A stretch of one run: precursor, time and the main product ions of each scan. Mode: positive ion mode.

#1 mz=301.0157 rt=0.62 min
107.0609 127
108.0692 292
169.0638 104
170.0701 97
184.0757 38
185.0826 540
186.0901 999
187.0903 100
204.0319 149
206.0285 52
219.0424 97
221.0583 542
222.0607 74
223.0557 183

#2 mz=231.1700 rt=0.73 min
108.0729 116
113.0807 111
114.9718 111
118.9443 124
129.1021 170
129.9987 128
132.0122 123
133.0992 126
139.0130 105
142.9288 144
166.9066 105
169.0836 106
170.1269 124
172.0774 106
173.0869 177
185.0818 256
185.1043 177
185.1557 115
193.9259 106
198.1394 151
198.9208 105
199.0568 138
200.0688 468
200.1000 105
204.1013 139
215.0939 999
216.0941 149
221.0698 118

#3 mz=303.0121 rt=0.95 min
59.0774 42
107.0621 107
108.0682 260
109.0732 155
114.0923 61
129.1028 56
144.0773 39
145.0981 51
149.1305 39
159.1102 69
168.0550 50
169.0635 104
170.0689 118
185.0826 598
185.1103 73
186.0889 999
187.0905 177
187.1386 47
188.0928 66
204.0345 121
206.0275 76
214.0889 39
219.0400 100
221.0588 366
222.0619 160
223.0548 245
224.0567 49
285.1122 38

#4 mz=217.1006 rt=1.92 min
98.9542 102
98.9760 102
103.0562 107
110.0697 99
113.9658 113
113.9808 90
115.0536 91
117.0658 95
120.0828 102
131.0363 115
133.0509 96
134.0648 98
136.0784 110
143.0720 235
144.0810 999
145.0616 112
145.0805 285
146.0922 107
148.1028 115
149.0065 118
154.0739 167
154.1158 121
171.0925 121
176.0154 99
178.9335 98
179.0106 99
181.0001 107
186.9261 95

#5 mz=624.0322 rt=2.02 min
393.9726 33
415.9710 30
455.9869 58
475.9886 76
477.9864 57
540.0058 125
558.0167 71
622.0289 999
624.0375 33

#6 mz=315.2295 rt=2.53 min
97.0712 134
108.0894 146
109.0624 146
110.0714 162
120.0820 146
132.1013 146
135.1145 251
136.0701 148
136.0855 162
143.0857 150
151.1423 134
154.0816 142
154.1556 144
157.1076 136
159.1112 999
163.0236 245
173.1284 294
182.1334 164
199.1798 237
215.1168 188
217.1009 156
223.1079 148
227.0802 140
240.0844 142
245.8442 146
253.1616 174
278.1711 160
281.0462 134

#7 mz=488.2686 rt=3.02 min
115.0507 187
120.0633 212
129.0688 205
143.1200 999
159.0812 187
169.0615 380
171.1144 422
194.9902 207
210.0997 205
212.0983 239
213.0908 205
219.1382 217
227.1813 222
228.1327 207
229.1206 249
246.1355 205
259.0892 239
282.1521 222
283.1327 190
284.0867 197
300.1551 234
317.0382 207
318.1664 444
355.2339 229
360.1604 207
372.1911 244
380.6639 197
429.2879 239

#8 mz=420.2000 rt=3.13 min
110.0740 166
135.0604 122
136.0751 204
144.1051 122
146.0708 123
158.0670 139
183.1138 160
186.1243 133
207.0731 149
225.0925 174
254.1497 169
266.1889 128
286.1071 158
295.1952 139
296.1288 149
299.0901 326
310.1407 131
313.1556 131
331.2081 139
339.1998 258
343.1161 300
353.1736 155
355.2014 237
357.2099 139
361.1277 999
362.1299 194
369.1817 128
376.2206 150

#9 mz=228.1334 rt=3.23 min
79.9202 30
105.0709 35
117.0557 40
153.0579 63
154.0652 418
155.0668 99
179.0565 43
180.0665 38
181.0761 999
182.0788 243
183.0643 34
199.0855 514
200.0905 133
209.0738 47

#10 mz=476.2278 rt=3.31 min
119.0505 52
120.0808 67
129.1027 85
145.0324 70
163.1453 46
173.1242 57
177.0546 102
187.1054 55
215.1418 81
221.0816 999
221.1154 56
222.0862 135
227.0981 45
227.1859 47
237.1266 44
253.1334 51
255.0703 53
267.1497 59
298.6826 50
304.1039 44
321.2015 60
325.1501 46
336.8706 44
340.2408 45
351.1644 60
369.2136 46
373.2310 47
417.1571 60

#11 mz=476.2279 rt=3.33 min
74.9482 36
102.0500 48
120.0819 52
136.0761 65
145.0276 60
146.0331 46
157.1383 36
177.0539 132
183.1470 49
200.1296 48
201.1276 58
206.0584 58
218.1360 48
221.0806 999
221.1378 37
222.0836 143
223.0878 57
229.1126 58
235.1138 42
256.1000 37
278.1877 38
289.1616 41
324.1784 43
325.2256 38
337.1999 49
339.2144 48
417.1495 107
423.0590 36

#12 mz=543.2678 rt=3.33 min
110.0721 156
131.0821 59
187.1130 66
195.0891 113
199.1770 55
213.0925 71
213.1177 79
237.1330 57
265.1190 72
279.1337 999
280.1374 101
292.0928 58
294.1510 52
297.0394 54
306.1195 87
307.1168 56
319.1459 62
323.1627 76
324.1341 104
336.2006 187
387.1625 64
393.2191 131
439.1574 130
440.1671 95
482.1946 78
493.1863 61
505.2486 57
510.1948 147

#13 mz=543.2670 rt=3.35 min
110.0716 371
136.0758 51
164.1156 57
171.1457 50
182.0785 109
195.0886 402
201.1197 56
230.1637 53
235.1511 53
237.1338 112
265.1289 67
279.1328 999
280.1355 243
296.1407 51
318.1940 58
324.1286 111
336.2021 219
393.2221 130
421.1388 67
423.1999 65
439.1545 188
440.1568 83
466.2395 55
482.2005 62
494.2647 49
510.1927 119
538.2206 59
539.2360 49

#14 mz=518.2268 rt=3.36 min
110.0742 131
113.0827 120
129.1007 159
139.0850 167
142.0626 233
143.1198 168
146.1075 126
153.0665 123
176.0353 146
181.0581 172
208.0831 130
215.1438 136
219.0746 142
227.0428 131
229.1554 999
231.1569 212
244.1289 133
283.1125 134
309.1450 505
320.1491 126
324.2653 125
341.2366 141
342.1813 121
343.1785 121
357.8477 149
366.7045 123
458.1840 121
459.1665 126

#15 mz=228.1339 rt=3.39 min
89.1233 39
93.0730 47
102.9807 37
107.8436 34
126.0513 34
127.0532 46
128.0532 37
131.0524 31
133.0372 35
145.0649 60
150.0883 42
153.0560 32
154.0651 650
155.0655 141
179.0632 50
180.0645 42
180.2042 30
181.0763 999
182.0773 322
188.0664 47
196.1382 32
196.9296 33
199.0862 769
200.0897 185
221.0785 32

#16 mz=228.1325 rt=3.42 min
79.0219 43
83.1037 46
100.9344 40
117.0551 34
120.0787 38
126.0506 36
127.9199 35
130.0645 82
138.0170 38
143.0215 34
145.0655 38
147.0021 38
152.9610 35
153.0529 61
154.0647 364
154.9489 39
164.1270 35
166.0655 44
177.1172 42
179.0628 44
181.0767 999
182.0796 304
183.0839 53
185.1044 33
199.0866 418
200.0916 68
209.0684 33
215.0673 38

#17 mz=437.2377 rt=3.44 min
56.0168 67
120.0824 205
129.1041 89
144.0773 95
148.0813 66
163.0388 99
166.0347 105
173.1179 64
201.1108 69
203.1201 66
223.0248 73
227.0653 70
236.1370 75
247.0817 104
249.1226 86
254.0207 96
254.1342 69
265.0747 95
281.1563 72
284.1526 67
305.6834 69
322.0752 64
332.1614 67
352.1529 68
377.2242 68
391.1674 93
435.1952 65
437.2348 999

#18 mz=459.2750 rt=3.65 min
108.0460 276
128.0750 180
129.1028 676
136.0770 458
143.1142 187
156.0104 295
169.1331 604
173.0953 376
183.1224 306
188.0147 176
201.1261 263
203.1325 254
207.0711 174
215.0905 193
215.1395 999
216.1406 191
217.1387 384
229.1205 528
229.1564 174
245.1264 193
292.1097 245
327.1227 191
340.9742 282
355.1785 178
360.1830 180
381.1295 185
424.4173 174
457.1477 187

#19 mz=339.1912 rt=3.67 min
120.0830 51
122.0610 33
126.0934 73
129.1018 45
136.0753 206
137.0565 47
137.0852 32
147.0695 33
151.0782 37
155.0814 43
163.0908 60
164.0701 101
181.0930 54
181.1313 45
182.0787 94
182.1186 31
194.1145 53
196.0976 999
197.0815 252
198.0803 58
229.1487 34
238.0928 39
263.0526 31
310.1654 40
337.1649 32

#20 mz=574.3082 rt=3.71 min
92.0500 92
108.0466 131
129.1044 140
130.0985 123
132.0146 118
155.1345 103
156.0116 999
157.0135 221
158.0101 161
200.1363 133
201.1217 185
212.1088 107
215.1354 203
215.1752 91
226.1243 93
244.0865 91
255.0768 99
265.1577 121
285.0210 282
286.0238 119
287.0178 515
288.0173 192
288.1260 108
292.1312 158
343.1666 91
357.2240 96
385.2187 123
572.2489 158

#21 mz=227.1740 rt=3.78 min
91.0560 427
92.0586 159
109.9677 152
117.0593 193
119.0505 166
121.0748 174
134.0687 166
134.1010 162
135.0931 999
136.0995 437
142.0366 222
145.9277 220
147.0423 157
149.0479 154
149.1086 162
154.0683 154
159.0524 154
163.0261 162
166.0851 169
171.0345 169
172.9908 162
185.9788 176
188.1047 169
196.1258 193
199.0866 246
211.0632 154
220.9930 176
224.1512 169

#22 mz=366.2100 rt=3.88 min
81.0599 111
103.0560 226
120.0813 999
129.1014 171
138.9926 158
141.1044 126
144.0810 325
148.0765 134
160.1407 126
162.0929 208
169.0975 175
173.1290 175
177.1093 117
181.1049 126
192.0888 125
202.9814 128
207.1129 642
207.9274 123
208.0478 113
208.1187 230
209.0468 150
226.0362 114
232.1102 114
235.1423 114
279.1635 161
341.2285 114
364.1567 135
364.2043 167

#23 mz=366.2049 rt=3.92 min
98.9782 111
103.0583 119
106.0820 105
110.0706 187
113.9873 108
120.0813 999
130.0669 173
142.1055 104
143.0858 104
144.0787 372
148.0838 122
159.0986 111
162.0923 402
173.1228 156
176.0633 132
187.1003 131
193.0468 122
207.1131 990
208.1165 150
212.1246 117
219.0590 108
227.0984 137
230.0555 105
237.1309 107
254.0606 116
285.1300 113
319.0609 105
349.1582 131

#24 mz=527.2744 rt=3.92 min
110.0733 297
116.0765 182
120.0823 642
129.1027 139
141.1012 174
164.0699 117
166.0610 145
167.0671 135
169.0958 293
173.1264 139
181.1036 246
187.1068 999
188.1117 119
192.0773 206
192.1019 142
201.1270 153
209.1043 593
229.1549 190
231.1086 127
251.1454 126
263.1376 120
283.0975 125
298.1400 202
322.1856 980
323.1938 139
327.0782 125
525.2344 155
525.2892 159

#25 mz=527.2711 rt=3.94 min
110.0713 270
117.0722 94
120.0820 288
136.0874 99
169.0934 257
171.1101 124
173.0943 81
185.1665 92
187.1072 999
188.1115 168
189.0738 97
192.0755 95
195.1255 82
209.1024 736
210.1032 108
213.1621 96
216.1355 109
221.1015 112
249.1201 91
278.0882 113
288.1596 131
298.1396 157
313.0989 88
322.1838 498
337.1042 88
362.1248 98
399.1615 83
449.1874 81

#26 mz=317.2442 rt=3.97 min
96.9028 154
103.0614 199
130.0677 228
132.0808 830
136.0661 123
144.0815 383
151.0542 130
153.0592 123
159.0921 999
160.0935 377
162.0276 180
170.0571 268
171.0641 185
174.0905 145
200.1309 127
205.0737 127
207.9989 138
211.0949 138
214.0929 154
215.0750 147
222.0764 259
238.0000 383
242.0812 170
250.0870 125
256.0235 125
262.0540 134
272.0880 183
301.1516 274

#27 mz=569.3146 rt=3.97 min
95.0509 64
129.1019 107
130.0123 61
136.0779 103
148.1151 70
185.1259 77
187.1062 86
195.1180 61
199.1816 96
213.1204 88
229.1510 78
230.0878 84
231.1721 66
245.1133 119
251.3002 62
279.1233 69
283.1298 66
285.0256 67
297.0377 71
297.1222 88
326.2083 63
339.1730 71
364.1019 61
368.9195 63
433.7060 66
524.3021 65
566.3257 66
569.3120 999

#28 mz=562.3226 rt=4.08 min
120.0810 248
120.1113 118
126.0740 121
129.1051 151
136.0727 140
157.0963 228
166.0833 114
168.1158 126
185.0937 377
187.1105 161
203.0680 139
213.1575 143
215.1378 999
216.1381 226
217.1177 119
223.1078 146
229.1528 143
240.1290 161
245.0729 137
251.1111 115
275.1392 121
284.1584 126
298.1316 121
302.1804 201
329.1914 121
420.1854 117
469.2171 114
507.2073 140

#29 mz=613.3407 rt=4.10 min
129.1029 91
143.0893 69
157.0999 149
167.0833 91
169.0965 85
173.1278 153
185.0892 132
201.1239 78
203.1384 118
210.1403 70
215.1423 84
229.1518 78
262.1540 77
269.1583 97
270.1441 88
280.1649 135
282.1454 71
295.1755 72
298.1758 75
313.1841 149
383.1542 77
384.2196 89
387.2223 133
549.9421 71
593.3802 128
610.2579 69
610.2955 91
613.3382 999

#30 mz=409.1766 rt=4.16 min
119.0528 140
120.0817 302
129.1014 173
136.0776 476
145.0644 248
146.0644 194
152.0710 999
169.1301 124
173.0605 426
174.0606 183
176.1021 135
188.0777 123
196.0433 142
200.1368 126
205.0843 404
212.1000 178
214.0874 217
215.0933 149
215.1439 149
225.0803 121
246.1110 653
247.1159 201
271.1077 152
345.1414 133
347.1215 312
350.1096 144
369.1636 149
409.1768 361

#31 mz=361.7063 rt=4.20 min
120.0822 527
128.1078 134
129.1030 999
130.1076 140
139.0861 135
156.1090 136
163.0388 123
163.0997 109
173.1290 648
174.1353 147
177.0484 138
190.0892 179
198.1209 101
202.0817 107
209.0915 333
226.1193 273
231.1464 181
244.1269 173
248.1729 108
252.1676 105
258.1533 184
276.1749 108
280.1639 98
304.1684 247
305.1667 117
339.2204 105
341.2336 170
355.1674 123

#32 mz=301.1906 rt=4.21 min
91.0554 104
103.0566 38
104.9528 38
109.0740 46
111.0795 40
132.0488 47
132.9548 38
136.0801 49
149.1402 38
160.0807 39
172.0839 40
180.0444 38
180.0809 45
195.0126 40
196.0855 38
200.0761 39
201.1350 82
202.1467 64
209.1292 195
210.1318 219
211.8813 42
212.1076 38
215.0206 39
234.9685 39
249.2657 38
283.1295 62
299.1372 46
301.1911 999

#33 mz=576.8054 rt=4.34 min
118.0847 110
120.0816 375
136.0785 129
141.1017 603
143.1186 125
166.0607 228
169.0971 822
171.1133 158
181.1070 239
189.1226 164
192.0746 197
209.1030 999
210.1095 113
229.1192 135
229.1562 226
231.1151 113
233.1639 184
234.1643 111
259.1065 163
270.1443 156
286.1755 660
298.1414 417
304.1758 124
322.1870 583
323.1904 278
376.1902 139
411.2168 116
528.2424 140

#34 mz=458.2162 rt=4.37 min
129.1015 45
137.0591 64
161.0598 75
171.0727 44
175.0735 44
177.0538 58
187.1425 50
221.0793 400
245.0990 44
249.0913 62
263.1003 66
277.0841 102
277.1224 77
290.0929 55
291.1024 68
305.0802 46
306.0820 54
309.1124 87
349.1057 45
366.1074 82
369.1304 199
381.1321 999
382.1357 291
383.1367 58
399.1431 340
400.1477 112
401.1578 73
458.2180 69

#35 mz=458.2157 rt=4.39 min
137.0616 148
162.0662 69
177.0536 62
187.0764 64
217.0988 58
221.0812 267
222.0795 83
234.0662 71
245.0944 81
249.0913 59
262.0617 73
277.0858 167
277.1228 105
290.0900 103
291.0986 89
293.0780 54
294.0854 56
303.1704 58
307.0937 63
309.1097 114
349.1094 62
366.1053 62
369.1319 276
370.1339 123
381.1330 999
382.1348 195
399.1451 365
400.1449 174

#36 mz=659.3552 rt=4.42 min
120.0800 311
129.1039 406
130.1098 137
147.0743 180
157.0607 585
159.0763 271
171.1101 158
175.0723 348
199.0673 157
201.1230 226
226.1530 538
227.1525 166
228.0960 545
229.0962 162
229.1542 999
230.1167 144
233.1616 184
246.1053 240
268.1238 273
286.1325 202
288.1171 141
315.1269 171
373.2075 137
376.2176 218
381.1056 194
511.2870 139
537.2965 226
657.3590 144

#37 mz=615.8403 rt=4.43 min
120.0813 274
129.1030 152
131.0789 181
157.0951 105
159.0763 391
167.0821 115
181.0963 168
183.1566 85
185.0932 95
215.1406 114
219.1487 112
226.1537 211
229.1529 999
230.1537 181
258.1376 99
268.1314 111
304.6755 93
325.2243 152
356.1563 102
370.2986 97
376.2294 107
408.7489 101
440.2414 97
451.3124 94
493.2933 93
554.6169 92
596.2868 99
614.2708 133

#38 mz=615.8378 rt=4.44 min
110.0724 337
120.0803 322
131.0814 423
157.0957 203
159.0773 389
185.0900 410
187.1079 239
199.1073 205
201.1241 254
210.0995 207
215.1426 202
226.1547 520
229.1532 999
240.1316 230
268.1264 254
286.1389 187
301.1496 191
313.1764 185
325.2224 194
355.1548 182
385.1130 189
412.2592 223
472.2849 225
484.2735 193
493.2844 275
493.7805 178
511.2742 180
613.3469 248

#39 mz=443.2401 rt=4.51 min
110.0705 317
120.0805 432
134.0917 188
135.0787 183
136.0751 999
146.0876 188
147.0791 228
206.1310 202
213.0912 190
237.0265 181
250.1502 179
251.1501 251
258.0759 216
277.1131 249
283.1376 303
288.0842 256
289.1111 254
308.1718 193
313.2008 197
320.0981 181
321.1302 268
326.1329 193
339.9421 179
425.2735 214
426.1225 214
437.2442 181
441.1418 226
441.2730 376

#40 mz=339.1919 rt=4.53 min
136.0762 479
137.0802 92
139.0392 41
150.0883 31
156.1015 53
162.0858 32
163.0209 37
164.0708 999
165.0269 39
165.0731 202
166.0796 33
169.1353 35
176.0778 34
181.1087 35
182.0806 250
183.0826 51
184.0833 32
214.0480 37
216.0973 43
227.1399 31
241.9296 32
262.1182 33
273.1250 31
293.1807 42
331.2148 32

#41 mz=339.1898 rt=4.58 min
110.0615 58
124.0762 33
126.0907 54
134.8316 33
136.0761 495
137.0790 123
164.0700 999
165.0726 57
165.1011 33
182.0812 138
183.0906 43
191.0715 54
194.0735 30
199.0627 31
313.1973 31

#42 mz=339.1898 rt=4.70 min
101.0573 46
122.0605 72
122.1036 50
124.0799 47
126.0859 101
128.0029 45
136.0749 407
137.0573 63
137.0769 86
139.1658 45
144.1360 46
146.0647 51
152.0501 43
164.0712 999
165.0698 150
166.0851 82
175.1437 45
182.0831 181
183.0844 52
191.1236 45
206.0967 48
206.1566 65
207.1310 54
226.1374 46
231.0773 46
231.1115 48
235.0820 45
278.1244 49

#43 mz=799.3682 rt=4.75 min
173.1202 173
181.0965 195
204.1209 124
213.1588 136
228.1352 559
229.1530 999
230.1591 543
231.1627 178
271.1703 173
304.1335 133
328.1855 235
339.2045 204
340.1868 179
341.1812 143
352.6622 128
359.0705 145
361.1734 160
427.0785 131
435.1490 129
460.2180 131
472.2394 210
498.7055 143
520.1824 183
639.2618 129
640.2673 204
664.3014 169
684.8099 166
746.8484 150

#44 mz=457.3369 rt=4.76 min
87.9561 187
110.0709 322
112.0766 209
116.0719 209
120.0800 264
149.0590 230
151.0907 267
175.0846 240
180.1015 267
183.1485 187
185.1627 999
185.2041 199
186.1644 228
203.0590 225
211.1567 194
213.1606 640
222.1140 189
229.0550 245
229.1554 235
245.1858 437
246.1838 201
251.1486 194
283.1289 192
284.1265 209
306.7854 211
314.1942 201
361.1048 192
383.2790 223

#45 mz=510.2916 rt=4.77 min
103.0570 125
120.0817 999
121.0824 200
129.1015 574
133.0900 211
136.0784 176
156.1001 126
162.0907 157
173.1265 410
189.1254 137
201.1213 341
207.1111 257
210.1156 118
212.1059 184
215.1377 117
216.1359 244
217.1352 115
218.0813 111
219.0768 151
229.1163 122
229.1529 389
235.1031 152
301.1160 132
316.1471 231
356.1150 115
381.2065 183
426.2501 106
508.3040 110

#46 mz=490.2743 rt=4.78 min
120.0837 271
129.1026 308
137.0651 273
143.1140 315
151.0760 415
156.1161 302
173.1294 728
180.1038 268
187.1069 460
205.1171 281
209.0980 252
226.1499 334
229.0731 300
229.1534 392
233.1635 250
251.0912 999
255.2023 263
273.2256 231
295.0929 300
303.1746 255
331.2169 281
346.1304 268
375.1339 400
401.3083 237
408.1424 344
430.3275 492
464.1983 250
472.3395 310

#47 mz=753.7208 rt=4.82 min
120.0761 180
136.0761 184
159.0933 240
173.1289 999
174.1299 196
201.1226 749
202.0799 208
202.1280 296
225.1248 194
229.1151 228
241.1815 165
243.1054 201
244.0943 155
263.1368 155
298.1448 233
314.2092 165
317.1060 245
323.1010 158
343.2011 162
354.1641 199
406.1346 230
411.2221 225
429.2340 158
435.2075 172
478.0774 199
558.3137 311
700.8663 194
701.3721 332

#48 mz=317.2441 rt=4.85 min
106.0656 252
124.0731 191
134.0607 340
135.0045 157
135.0665 169
136.0722 169
148.0764 999
149.0788 171
153.0983 150
160.0740 284
162.0584 257
166.0854 683
174.0867 154
176.0728 249
186.0874 155
188.0678 216
188.1125 181
194.0784 833
195.0878 249
196.0990 149
213.1112 152
214.0847 269
227.1165 150
228.1015 504
255.1123 232
256.0946 434
299.1410 177
302.1018 323

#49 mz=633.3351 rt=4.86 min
129.0574 146
136.0641 181
154.9782 159
173.1264 181
209.0950 208
217.0967 144
219.1104 198
229.1512 222
257.1758 146
286.1840 204
305.1720 229
313.6648 155
333.1302 183
343.1611 288
344.1685 189
359.7034 157
374.1065 169
432.0262 157
437.2409 247
445.6631 167
510.2147 146
601.2951 175
630.3320 192
630.8258 216
631.2467 187
631.3097 212
631.3392 253
633.3391 999

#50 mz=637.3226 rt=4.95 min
271.1447 35
343.1645 368
344.1722 999
345.1749 222
468.2444 38
469.2544 146
470.2561 79
510.2205 32
512.2386 129
513.2394 81
637.3220 283

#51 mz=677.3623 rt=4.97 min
133.0865 150
177.0507 136
182.0821 109
212.1183 111
230.1492 110
255.1207 126
261.1631 124
281.8461 110
297.0938 135
297.1169 160
299.1392 106
349.1805 113
369.1444 143
389.6787 126
393.2032 110
438.2448 136
453.1936 116
458.0858 124
481.2658 136
500.7229 111
506.1926 122
517.2116 129
525.2855 121
538.1985 117
674.3556 385
675.3599 197
675.8619 120
677.3641 999

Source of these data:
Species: Homo sapiens
Instrument: maXis
Study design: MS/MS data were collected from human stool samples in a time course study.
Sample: method: maXis instrument, MS/MS; material: stool
Study: Human Stool Study from Human Stool
